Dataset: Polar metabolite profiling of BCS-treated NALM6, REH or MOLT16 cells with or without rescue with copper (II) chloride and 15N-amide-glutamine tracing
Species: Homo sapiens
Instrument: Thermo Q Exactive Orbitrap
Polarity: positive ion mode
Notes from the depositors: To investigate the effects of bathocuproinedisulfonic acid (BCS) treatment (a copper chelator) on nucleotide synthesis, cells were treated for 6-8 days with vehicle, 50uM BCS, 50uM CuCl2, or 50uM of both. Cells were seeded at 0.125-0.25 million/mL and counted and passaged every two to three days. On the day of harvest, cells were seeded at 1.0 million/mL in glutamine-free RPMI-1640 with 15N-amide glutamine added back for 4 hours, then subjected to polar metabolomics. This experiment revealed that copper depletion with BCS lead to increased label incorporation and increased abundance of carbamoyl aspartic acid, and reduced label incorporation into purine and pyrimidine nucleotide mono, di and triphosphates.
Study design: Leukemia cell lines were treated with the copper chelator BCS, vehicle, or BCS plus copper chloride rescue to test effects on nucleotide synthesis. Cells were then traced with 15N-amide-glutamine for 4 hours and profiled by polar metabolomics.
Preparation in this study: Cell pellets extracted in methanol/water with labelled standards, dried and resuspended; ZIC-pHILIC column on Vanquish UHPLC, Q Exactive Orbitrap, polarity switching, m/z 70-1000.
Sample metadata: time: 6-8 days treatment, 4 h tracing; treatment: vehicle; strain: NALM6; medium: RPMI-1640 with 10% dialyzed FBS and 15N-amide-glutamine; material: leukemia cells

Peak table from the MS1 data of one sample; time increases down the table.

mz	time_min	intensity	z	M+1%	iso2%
547.973	12.23	3.5e5	-	-	-
506.945	12.23	3.3e5	-	-	-
319.064	12.23	3.3e5	-	-	-
307.076	12.23	3.3e5	-	-	-
428.082	12.23	2.9e5	1	12	-
384.076	12.23	2.9e5	-	-	-
364.097	12.23	2.7e5	-	-	-
447.022	12.23	2.7e5	-	-	-
417.969	12.23	2.5e5	-	-	-
189.051	12.23	2.3e5	-	-	-
337.075	12.23	2.1e5	-	-	-
529.940	12.23	2.0e5	-	-	-
717.976	12.23	1.9e5	1	29	-
97.029	12.23	1.9e5	-	-	-
97.027	12.23	1.9e5	-	-	-
444.030	12.23	1.6e5	-	-	-
992.910	12.23	1.6e5	-	-	-
139.018	12.23	1.4e5	-	-	-
523.972	12.23	1.4e5	-	-	-
142.939	12.23	1.3e5	-	-	-
292.981	12.23	1.3e5	-	-	-
143.040	12.23	1.2e5	-	-	-
348.054	12.23	1.1e5	-	-	-
562.964	12.23	9.4e4	-	-	-
525.953	12.23	9.2e4	-	-	-
564.945	12.23	9.2e4	-	-	-
991.911	12.23	9.1e4	-	-	-
523.930	12.23	8.8e4	-	-	-
622.932	12.23	8.7e4	-	-	-
566.977	12.23	8.4e4	-	-	-
279.070	12.23	8.1e4	-	-	-
144.029	12.23	8.1e4	-	-	-
439.938	12.23	8.1e4	-	-	-
567.920	12.23	7.9e4	-	-	-
150.128	12.23	7.8e4	-	-	-
529.923	12.23	7.6e4	-	-	-
528.942	12.23	7.5e4	-	-	-
243.026	12.23	7.3e4	-	-	-
209.049	12.23	6.9e4	-	-	-
128.071	12.23	6.8e4	-	-	-
201.040	12.23	6.6e4	-	-	-
699.965	12.23	6.4e4	-	-	-
350.071	12.23	6.4e4	-	-	-
261.060	12.23	6.3e4	-	-	-
970.933	12.23	6.2e4	-	-	-
570.949	12.23	5.8e4	-	-	-
176.995	12.25	1.1e5	-	-	-
314.963	12.25	7.9e4	-	-	-
81.045	12.28	2.8e5	-	-	-
99.055	12.28	2.0e5	-	-	-
297.055	12.36	2.0e5	1	17	-
310.008	12.36	1.8e5	-	-	-
389.031	12.36	1.3e5	-	-	-
356.081	12.36	1.1e5	-	-	-
289.979	12.36	9.3e4	-	-	-
331.006	12.36	6.2e4	-	-	-
264.071	12.41	2.0e5	-	-	-
256.030	12.41	1.4e5	-	-	-
286.053	12.41	1.1e5	-	-	-
230.990	12.41	7.6e4	-	-	-
396.075	12.41	6.1e4	-	-	-
341.002	12.43	4.4e5	-	-	-
362.984	12.43	2.4e5	-	-	-
609.076	12.43	2.0e5	1	24	-
363.066	12.43	1.3e5	-	-	-
236.998	12.43	1.2e5	-	-	-
384.966	12.43	1.1e5	-	-	-
606.084	12.43	8.9e4	-	-	-
427.086	12.43	7.3e4	-	-	-
440.961	12.43	6.1e4	-	-	-
400.968	12.43	5.9e4	-	-	-
428.082	12.46	2.5e5	1	13	-
410.072	12.46	1.3e5	-	-	-
507.955	12.48	6.5e5	1	24	10
506.957	12.48	2.7e5	-	-	-
136.112	12.48	9.7e4	-	-	-
434.091	12.48	6.8e4	-	-	-
397.087	12.48	6.6e4	-	-	-
505.958	12.51	2.2e5	-	-	-
505.974	12.51	8.0e4	-	-	-
507.969	12.61	1.2e5	-	-	-
548.986	12.61	7.0e4	-	-	-
506.973	12.61	6.5e4	-	-	-
248.040	12.63	2.4e5	-	-	-
266.050	12.63	1.7e5	-	-	-
271.005	12.63	1.5e5	-	-	-
378.065	12.63	1.5e5	-	-	-
284.059	12.63	1.2e5	-	-	-
249.024	12.63	1.0e5	-	-	-
342.041	12.63	8.9e4	-	-	-
286.979	12.63	8.2e4	-	-	-
114.045	12.63	7.3e4	-	-	-
529.083	12.63	7.2e4	-	-	-
399.091	12.63	6.6e4	-	-	-
292.988	12.63	6.3e4	-	-	-
388.047	12.63	6.2e4	-	-	-
477.084	12.63	6.2e4	-	-	-
344.059	12.63	6.0e4	-	-	-
263.086	12.66	4.6e5	1	12	-
307.089	12.66	3.2e5	-	-	-
